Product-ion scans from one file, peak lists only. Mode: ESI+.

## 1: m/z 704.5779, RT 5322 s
184.0724 100
704.5765 26
185.0758 17

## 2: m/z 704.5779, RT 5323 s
184.0727 100
704.5768 23
185.0764 17
86.0964 2

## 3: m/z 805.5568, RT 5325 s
805.5554 100
184.0727 88
185.0769 11
86.0965 3

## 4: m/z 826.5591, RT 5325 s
808.5840 100
184.0728 75
767.4573 36
643.4651 16
809.5836 15
86.0964 11
524.3682 6
146.9802 5
305.9763 4
768.4771 3

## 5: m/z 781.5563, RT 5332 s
184.0726 100
781.5550 89
185.0754 14

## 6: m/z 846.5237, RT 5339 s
778.5356 100
846.5217 28
779.5380 17
719.4626 4
595.4649 3

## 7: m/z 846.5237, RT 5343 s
778.5341 100
846.5231 24
779.5392 17
719.4619 5
595.4687 3
86.0965 2

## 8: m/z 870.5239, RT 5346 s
802.5342 100
803.5383 22
870.5210 18
743.4580 5
619.4645 4

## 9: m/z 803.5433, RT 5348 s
803.5399 100
744.4645 12
620.4713 6
86.0960 3
146.9810 3
743.4630 2
745.4659 1
619.4701 1
184.0718 1
598.4892 1

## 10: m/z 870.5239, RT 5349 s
802.5352 100
870.5217 22
803.5372 19
743.4609 7
619.4675 3

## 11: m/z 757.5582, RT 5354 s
184.0729 100
757.5558 99
185.0757 15

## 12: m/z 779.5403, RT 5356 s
779.5379 100
184.0721 37
720.4656 14
596.4706 6
146.9796 4
86.0952 2
719.4608 2
595.4675 2
721.4685 1
118.1205 1

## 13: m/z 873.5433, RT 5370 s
805.5531 100
873.5400 27
806.5558 12
746.4812 6
804.5493 3
325.0003 2
622.4847 2

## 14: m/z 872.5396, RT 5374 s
804.5518 100
872.5374 23
805.5512 17
745.4769 6
86.0956 3
621.4825 3
146.9812 2

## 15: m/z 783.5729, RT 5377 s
783.5718 100
184.0726 97
185.0753 13

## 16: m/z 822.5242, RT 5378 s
754.5344 100
822.5216 25
755.5381 19
695.4625 5
146.9810 2
86.0959 2

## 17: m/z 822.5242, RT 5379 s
754.5339 100
822.5203 27
755.5370 19
695.4614 7
571.4710 5
146.9801 3
86.0958 3

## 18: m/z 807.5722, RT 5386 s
807.5723 100
184.0727 77
185.0761 10
739.5719 2
86.0961 2

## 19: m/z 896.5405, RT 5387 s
828.5502 100
896.5371 20
829.5529 14
769.4748 5
645.4839 3

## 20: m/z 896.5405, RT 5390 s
828.5507 100
896.5364 22
829.5532 16
769.4763 7
645.4833 3

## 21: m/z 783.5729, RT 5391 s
783.5735 100
184.0729 89
185.0754 12

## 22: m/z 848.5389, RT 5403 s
780.5499 100
848.5359 26
781.5507 15
721.4762 7
597.4893 2
146.9809 2

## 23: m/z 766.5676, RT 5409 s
184.0724 100
766.5718 90
625.5172 71
626.5206 22
339.2876 12
753.5897 11
707.5103 5
189.1596 5
185.0747 5
583.5229 4

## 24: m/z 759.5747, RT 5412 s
759.5729 100
184.0730 94
185.0758 13

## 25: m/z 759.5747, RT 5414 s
759.5734 100
184.0728 99
185.0761 14

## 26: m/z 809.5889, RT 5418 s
809.5880 100
184.0725 77
185.0754 10

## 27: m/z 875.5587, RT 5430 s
807.5695 100
875.5544 26
808.5720 12
748.4963 7
806.5609 4
146.9811 2
624.5025 2

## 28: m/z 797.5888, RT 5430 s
797.5799 100
788.5571 73
184.0719 63
789.5593 26
747.4889 12
185.0775 10
729.4763 10
786.5888 10
146.9804 8
785.5894 7

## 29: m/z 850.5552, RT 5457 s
782.5666 100
850.5527 26
783.5693 15
723.4949 6
599.4991 3

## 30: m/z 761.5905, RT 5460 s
761.5886 100
184.0730 84
185.0759 13

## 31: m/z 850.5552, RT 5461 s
782.5667 100
850.5532 26
783.5687 13
723.4939 4
599.4997 2

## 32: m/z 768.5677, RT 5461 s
627.5336 100
184.0725 43
628.5386 16
341.3029 9
44.0504 2

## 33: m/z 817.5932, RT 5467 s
817.5909 100
758.5150 17
86.0966 4
634.5227 3
759.5155 2
757.5129 2
146.9819 2
184.0719 2
612.5424 1
71.0738 1

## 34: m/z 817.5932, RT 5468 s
817.5899 100
758.5149 17
86.0961 4
634.5242 2
757.5105 2
184.0724 2
146.9810 2
759.5172 1
83.0857 1
612.5431 1

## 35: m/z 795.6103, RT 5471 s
795.6076 100
184.0725 85
185.0755 14
782.5691 6
86.0962 3
783.5695 2

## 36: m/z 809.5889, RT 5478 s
184.0729 100
809.5837 19
750.5125 2

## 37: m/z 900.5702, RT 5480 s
832.5823 100
900.5671 38
833.5817 19
773.5037 4
341.3055 3
146.9800 2
774.5057 2

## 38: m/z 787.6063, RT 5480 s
787.6041 100
184.0726 82
185.0755 10

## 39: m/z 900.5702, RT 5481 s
832.5827 100
900.5697 36
833.5815 15
722.4149 7
809.5647 6
802.7330 6
808.5764 4
773.5001 3
832.9541 3
786.5792 3

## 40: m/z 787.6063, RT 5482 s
787.6052 100
184.0728 83
185.0758 10

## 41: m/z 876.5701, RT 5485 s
808.5814 100
876.5681 33
809.5839 16
749.5084 5
625.5168 3
146.9813 2

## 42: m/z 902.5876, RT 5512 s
834.5980 100
902.5845 33
835.6005 14
775.5200 4
651.5308 4

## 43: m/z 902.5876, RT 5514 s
834.5975 100
902.5841 31
835.6019 13
775.5222 5
651.5286 2

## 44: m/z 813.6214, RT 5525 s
813.6172 100
184.0721 79
185.0755 9
792.5894 2

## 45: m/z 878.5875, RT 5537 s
810.5977 100
878.5833 33
811.6002 15
751.5234 6
146.9803 3
627.5243 2

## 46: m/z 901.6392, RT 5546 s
833.6495 100
834.6515 19
901.6361 12
774.5782 6
650.5859 3

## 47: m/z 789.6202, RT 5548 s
789.6188 100
184.0724 81
185.0750 13
86.0958 2

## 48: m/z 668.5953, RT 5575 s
668.5927 100
74.0977 4
184.0716 2
46.0661 1
287.2695 1
369.3494 1
384.3086 1
578.6829 1
412.3388 1
571.4651 1

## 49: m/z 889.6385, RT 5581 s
821.6494 100
822.6531 16
889.6365 15
762.5726 6
854.7246 3
638.5811 2

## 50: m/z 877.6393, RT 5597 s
809.6494 100
810.6524 18
877.6362 11
750.5751 7
626.5844 2

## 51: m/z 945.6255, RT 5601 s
809.6484 100
810.6542 34
877.6276 8
750.5765 6
939.7116 4
868.5865 4
878.6253 3
575.4921 3
750.5331 2

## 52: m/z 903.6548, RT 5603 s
835.6649 100
836.6671 17
903.6519 13
776.5897 6

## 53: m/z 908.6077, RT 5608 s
908.6069 100
835.6606 10
670.3782 7
561.8026 4
235.0040 4
226.9515 4
565.2891 4
202.1130 3
862.6100 3
852.5745 3

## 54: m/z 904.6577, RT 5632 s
836.6683 100
904.6522 17
837.6711 13
835.6625 6
777.5958 6
627.5308 4

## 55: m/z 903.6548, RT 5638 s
835.6661 100
836.6665 16
903.6556 15
776.5915 8
86.0971 3

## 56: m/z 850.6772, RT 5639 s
850.6752 100
184.0724 48
791.6102 9
782.5663 8
667.6176 6
86.0958 4
124.9976 2
184.0232 1
783.5716 1
261.9881 1

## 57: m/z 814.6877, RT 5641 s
184.0721 100
814.6855 60
185.0771 13
98.9823 2
86.0963 2

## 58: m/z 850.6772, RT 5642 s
850.6789 100
184.0726 34
791.6118 9
782.5604 5
86.0952 3
667.6194 3
783.5568 3
791.5115 1
772.7224 1
723.4802 1

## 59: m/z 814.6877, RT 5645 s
184.0724 100
814.6887 45
185.0736 7

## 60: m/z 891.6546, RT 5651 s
823.6631 100
824.6649 20
891.6537 15
764.5888 5
640.5962 2

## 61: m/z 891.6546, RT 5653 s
823.6641 100
824.6649 22
891.6549 10
764.5920 5

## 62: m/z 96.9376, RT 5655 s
55.9455 100
69.0438 49
68.9799 31

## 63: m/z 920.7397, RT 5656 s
920.7369 100
640.4937 1
319.2239 1
639.4918 1
852.6932 1
319.1781 1
121.0492 1
680.2177 1
891.6329 1
823.6649 1

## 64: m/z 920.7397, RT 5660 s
920.7366 100
530.4030 1
593.5112 1
680.0766 1
319.2216 1
146.9805 1
638.4730 1
86.0949 1
150.1298 1

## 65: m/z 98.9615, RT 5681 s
80.9731 100
70.9396 18
62.9648 17
81.1162 5

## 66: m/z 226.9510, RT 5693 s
90.9773 100
167.0193 19
85.1017 13
138.0091 8
168.8665 7
83.0593 5
135.8671 4
170.0031 3
197.0291 2

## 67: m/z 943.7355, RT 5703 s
943.7341 100
875.6552 4
492.8860 4
343.2237 3
672.7574 3
609.8088 3
748.7872 3
893.2130 2
604.8927 2
672.8625 2

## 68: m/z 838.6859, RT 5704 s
838.6835 100
779.6097 14
655.6177 5
86.0977 2
778.6017 2
780.6077 1
654.6154 1
566.8858 1
87.1002 1
430.9158 1

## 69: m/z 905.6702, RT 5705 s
837.6793 100
905.6696 15
838.6816 14
778.6058 5

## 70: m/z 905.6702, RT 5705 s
837.6796 100
905.6681 18
838.6824 17
778.6057 6

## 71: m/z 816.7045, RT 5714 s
184.0724 100
816.7001 54
185.0748 13

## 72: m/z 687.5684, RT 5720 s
687.5671 100
319.2222 10
135.0538 1
335.1186 1
179.1767 1
206.0546 1
369.3500 1
416.8560 1
441.2890 1
320.2222 1

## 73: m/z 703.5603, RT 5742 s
703.5598 100
671.1061 3
251.2349 3
111.0829 3
335.2091 2
567.0229 2
658.2645 1
488.0327 1
687.6721 1
362.9251 1

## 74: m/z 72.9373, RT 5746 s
72.9366 100
45.0335 99
55.9347 83
45.0524 36
70.0644 27
43.0172 25
43.0351 23
44.0484 20
41.0376 16
46.3379 7

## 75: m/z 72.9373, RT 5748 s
55.9346 100
45.0338 66
44.0499 58
72.9365 51
45.0530 21
41.0386 17
42.0345 11
56.0486 10

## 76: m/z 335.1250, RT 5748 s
335.1227 100
247.1431 50
64.9771 46
221.8555 23
228.9035 22
214.9116 19
316.0598 17
149.0238 14
88.9758 13
257.7484 7

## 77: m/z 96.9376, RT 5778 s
41.0384 100
55.9452 36
68.9843 13
69.0681 10

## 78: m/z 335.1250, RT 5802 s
335.1249 100
219.1721 23
46.0655 21
258.9941 16
140.9750 13
239.9074 12
265.0575 10
279.0636 9
217.0838 7
64.9772 7

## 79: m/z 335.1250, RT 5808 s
258.9985 100
105.0300 68
242.8589 67
98.0587 63
105.0716 58
291.2248 29
269.2470 17
329.8742 14
288.0645 11
303.2277 10

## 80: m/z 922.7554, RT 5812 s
922.7538 100
51.0051 3
227.2757 2
632.8935 2
320.2267 2
135.1187 2
315.9407 1
854.6645 1
796.3987 1
660.2829 1

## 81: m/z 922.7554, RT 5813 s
922.7535 100
640.4989 3
558.1964 3
147.0454 2
236.9629 2
789.9866 1
812.8037 1
919.7708 1
657.8881 1
226.9494 1

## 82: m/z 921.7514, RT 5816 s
921.7487 100
874.5330 1

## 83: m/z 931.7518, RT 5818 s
931.7492 100
90.9769 6
843.6060 4
920.9914 3
920.2768 2
632.5078 2
601.2684 2
353.2300 2
685.4293 2
675.5099 2

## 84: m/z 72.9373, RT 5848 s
72.9374 100
44.0501 74
55.9349 66
55.0542 35
45.0337 32
45.0554 25
43.0174 16
41.0385 15
56.0484 15
57.0587 7

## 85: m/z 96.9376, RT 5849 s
80.0120 100
83.0343 83
55.9453 78
68.9813 62
41.0378 58
56.0479 39
55.0144 20

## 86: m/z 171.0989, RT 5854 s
97.9378 100
55.0536 29
111.0595 23
92.9644 15
57.9329 14
93.9742 12
96.9359 12
143.8561 10
98.9342 8
84.0141 7

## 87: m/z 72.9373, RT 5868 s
72.9372 100
55.9348 54
44.0500 46
45.0336 43
42.0340 26
43.0174 13
56.0509 4
46.0658 4
45.1946 2
55.4097 2

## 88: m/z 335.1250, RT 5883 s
335.1237 100
317.2050 18
90.9765 15
259.7789 15
45.0343 15
256.9972 11
99.9457 11
177.0712 8
227.0643 7
138.1220 6

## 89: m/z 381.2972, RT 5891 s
381.2959 100
142.1217 59
64.9769 56
363.2283 47
304.1190 44
348.8820 37
282.3152 23
147.0819 22
111.1137 13
167.1785 12

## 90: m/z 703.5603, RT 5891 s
703.5626 100
335.2150 10
184.0712 3
431.9186 3
226.9513 3
320.3294 2
430.9037 2
681.4679 2
651.2960 1
320.2498 1

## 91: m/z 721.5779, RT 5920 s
721.5750 100
397.2724 19
398.2708 2
347.2892 1
719.6191 1
351.2489 1
104.1087 1
593.6693 1
397.2331 1
621.8546 1

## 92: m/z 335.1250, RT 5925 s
335.1247 100
205.0208 34
258.9967 31
257.8688 16
226.8880 14
267.0224 12
303.1906 12
277.1328 7
161.0013 7
91.0553 4

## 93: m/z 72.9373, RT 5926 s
44.0503 100
72.9374 64
45.0342 53
42.0338 27
41.0385 23
55.9342 17
56.0488 8
55.0531 6
45.4028 5
42.3331 2

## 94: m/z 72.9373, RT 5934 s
44.0499 100
72.9373 77
55.9348 70
45.0342 47
46.0655 22
55.0290 15
41.0387 13
42.0350 10
57.0346 10
57.0563 10

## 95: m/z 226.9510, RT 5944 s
90.9771 100
167.0196 17
197.0311 10
153.0020 10
60.0522 8
137.0072 6
97.1029 5
68.0229 5
64.9751 3
77.0367 2

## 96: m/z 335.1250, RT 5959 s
335.1277 100
218.1196 28
299.1790 26
131.0886 21
238.8870 16
295.1071 10
258.9998 10
271.2085 8
231.0938 8
85.1030 7

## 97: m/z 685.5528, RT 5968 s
685.5518 100
317.2072 14
299.2001 3
355.0666 2
400.9889 1
226.9524 1
221.0848 1
161.1271 1
318.2141 1
129.0513 1

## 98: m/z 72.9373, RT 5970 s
72.9370 100
55.9347 94
45.0337 76
44.9967 18
45.0160 16
41.0391 12
44.0501 9
43.0174 8
55.0192 5
43.0240 3

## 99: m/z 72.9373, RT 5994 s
55.9346 100
45.0342 92
72.9367 48
42.0338 23
44.0495 16
44.9959 11
56.0485 8
70.1968 3
45.2817 2

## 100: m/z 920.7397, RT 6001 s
920.7369 100
640.5046 1
67.0532 1
873.3893 1
566.8865 1
283.2154 1
189.1651 1
158.9636 1
320.2245 1
508.3531 1

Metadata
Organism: Homo sapiens
MS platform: 6545 Q-TOF LC/MS
Data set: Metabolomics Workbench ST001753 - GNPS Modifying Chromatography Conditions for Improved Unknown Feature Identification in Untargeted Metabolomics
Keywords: GNPS
MassIVE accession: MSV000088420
